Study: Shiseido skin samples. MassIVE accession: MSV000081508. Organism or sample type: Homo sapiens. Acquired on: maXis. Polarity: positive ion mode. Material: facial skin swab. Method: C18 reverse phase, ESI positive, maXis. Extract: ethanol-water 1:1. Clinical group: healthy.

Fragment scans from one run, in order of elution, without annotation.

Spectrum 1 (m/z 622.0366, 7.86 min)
10-50%: m/z 573.4673, 420.8373, 156.0144, 618.6221
above 50% of base peak: m/z 475.9486, 293.2442, 229.9481, 311.9442, 353.8188, 568.6815, 455.9812, 337.1042, 540.7283, 374.9705

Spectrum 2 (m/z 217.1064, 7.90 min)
below 10%: m/z 190.1091, 171.9405
10-50%: m/z 174.9717, 137.0699, 151.9492
above 50% of base peak: m/z 217.1071

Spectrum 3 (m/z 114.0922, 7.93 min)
10-50%: m/z 111.5178
above 50% of base peak: m/z 114.0917

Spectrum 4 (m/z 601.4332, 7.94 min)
below 10%: m/z 517.3983, 491.8692, 363.1823, 598.9839, 117.0927, 565.6238, 580.7237, 467.7694, 538.6556, 494.6534, 585.3711
10-50%: m/z 286.3412, 518.6755
above 50% of base peak: m/z 601.4263

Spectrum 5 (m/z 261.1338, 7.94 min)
below 10%: m/z 253.7952, 238.8246, 220.8985, 239.0045
10-50%: m/z 237.8910
above 50% of base peak: m/z 261.1335

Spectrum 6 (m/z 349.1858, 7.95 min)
10-50%: m/z 331.2943, 313.2954, 328.1195, 262.8343, 308.9087, 276.8604, 294.8396, 347.0898
above 50% of base peak: m/z 349.1823

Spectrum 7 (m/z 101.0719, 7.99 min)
10-50%: m/z 91.5042
above 50% of base peak: m/z 101.0737

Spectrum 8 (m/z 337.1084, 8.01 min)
10-50%: m/z 319.3034, 242.8482
above 50% of base peak: m/z 319.1980, 321.3285

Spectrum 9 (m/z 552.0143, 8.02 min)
10-50%: m/z 527.9822, 161.0205, 163.9075, 255.0162, 288.1552, 398.8303, 538.4976, 537.9922, 236.9637, 433.9497, 117.9603, 206.9678, 339.9441, 454.9329, 391.8263, 508.8437, 449.1781
above 50% of base peak: m/z 536.9906

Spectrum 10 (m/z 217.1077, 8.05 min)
10-50%: m/z 162.0935
above 50% of base peak: m/z 217.1077

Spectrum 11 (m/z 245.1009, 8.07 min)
10-50%: m/z 125.0558, 159.1191, 229.1051
above 50% of base peak: m/z 245.1038

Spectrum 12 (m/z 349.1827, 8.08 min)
below 10%: m/z 233.0866
10-50%: m/z 133.9761, 147.0842, 165.0941, 331.3101, 250.7508, 332.2558, 332.3020, 253.2867, 271.0432
above 50% of base peak: m/z 349.1835

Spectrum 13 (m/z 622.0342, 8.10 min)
below 10%: m/z 588.8538, 384.7687, 443.9026
10-50%: m/z 444.7788, 364.2451, 578.2443, 309.9597, 349.3125, 598.9686, 619.5760, 331.9437, 314.9841, 618.9413, 576.5716, 259.9562, 229.9264, 371.9689
above 50% of base peak: m/z 622.0304

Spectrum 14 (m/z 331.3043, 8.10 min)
below 10%: m/z 80.9505, 245.0806, 118.0755, 329.2303, 149.0582, 295.2794, 139.0463, 325.8381, 180.9187, 309.9004, 308.8936
10-50%: m/z 313.2957, 162.9068
above 50% of base peak: m/z 331.3050

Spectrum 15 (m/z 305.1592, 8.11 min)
below 10%: m/z 242.8453, 303.2271, 274.1130, 280.9697, 191.1127, 287.2823
10-50%: m/z 280.9018
above 50% of base peak: m/z 305.1580

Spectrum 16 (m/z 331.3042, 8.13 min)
below 10%: m/z 306.0693, 175.1130, 309.7814
10-50%: m/z 314.2983, 162.9073, 131.0927, 313.2944, 307.8602, 209.2246, 329.2388, 239.9348, 295.2722, 147.0819, 302.8199, 329.2955
above 50% of base peak: m/z 331.3050

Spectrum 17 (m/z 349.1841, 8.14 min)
10-50%: m/z 159.1259, 332.2972, 149.1059, 331.3060, 161.1008
above 50% of base peak: m/z 349.1893

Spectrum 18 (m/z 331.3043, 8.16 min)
10-50%: m/z 285.0854, 128.9508, 289.9072, 284.8143, 95.0142
above 50% of base peak: m/z 331.3023

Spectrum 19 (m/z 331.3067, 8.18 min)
10-50%: m/z 192.8470, 303.8377, 208.9118
above 50% of base peak: m/z 290.2298, 167.1122, 127.0939, 313.2864, 95.0149, 132.0921, 265.8837

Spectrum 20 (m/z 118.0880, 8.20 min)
below 10%: m/z 87.5854
10-50%: m/z 76.9328
above 50% of base peak: m/z 118.0846

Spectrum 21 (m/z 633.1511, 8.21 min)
below 10%: m/z 445.8174
10-50%: m/z 191.9046, 340.8695, 261.1082, 520.7668, 598.6781, 422.8052, 583.8531, 597.4349, 615.4908, 554.4042, 442.9284, 553.3077, 380.9930, 184.8867, 400.7309, 578.5777
above 50% of base peak: m/z 633.1564

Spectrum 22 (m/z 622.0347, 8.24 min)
10-50%: m/z 539.9979, 313.2007, 246.9258, 261.0736, 619.4301, 462.6606, 361.9442, 311.3016, 206.0102, 284.8128, 285.9337, 289.9515, 373.9671, 469.4369, 206.9670, 184.8874, 194.8426
above 50% of base peak: m/z 622.0422

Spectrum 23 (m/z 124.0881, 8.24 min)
below 10%: m/z 107.0497
above 50% of base peak: m/z 124.0867

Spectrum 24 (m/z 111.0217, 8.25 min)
below 10%: m/z 100.2961, 106.6033
10-50%: m/z 99.5103, 100.5090, 109.5139, 91.5033, 97.0098, 99.8554
above 50% of base peak: m/z 108.5178

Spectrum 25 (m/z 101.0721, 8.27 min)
10-50%: m/z 100.5095, 100.1100
above 50% of base peak: m/z 101.0715

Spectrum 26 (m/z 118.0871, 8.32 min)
10-50%: m/z 97.0079, 99.5089
above 50% of base peak: m/z 118.0860

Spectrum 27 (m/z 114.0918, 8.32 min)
below 10%: m/z 113.1249
above 50% of base peak: m/z 114.0924

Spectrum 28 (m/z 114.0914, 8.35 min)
10-50%: m/z 88.9389
above 50% of base peak: m/z 114.0918

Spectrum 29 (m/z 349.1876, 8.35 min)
below 10%: m/z 347.1986
10-50%: m/z 288.8573, 330.8292, 131.0891
above 50% of base peak: m/z 349.1834

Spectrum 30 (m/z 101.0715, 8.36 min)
below 10%: m/z 76.9351
above 50% of base peak: m/z 101.0729
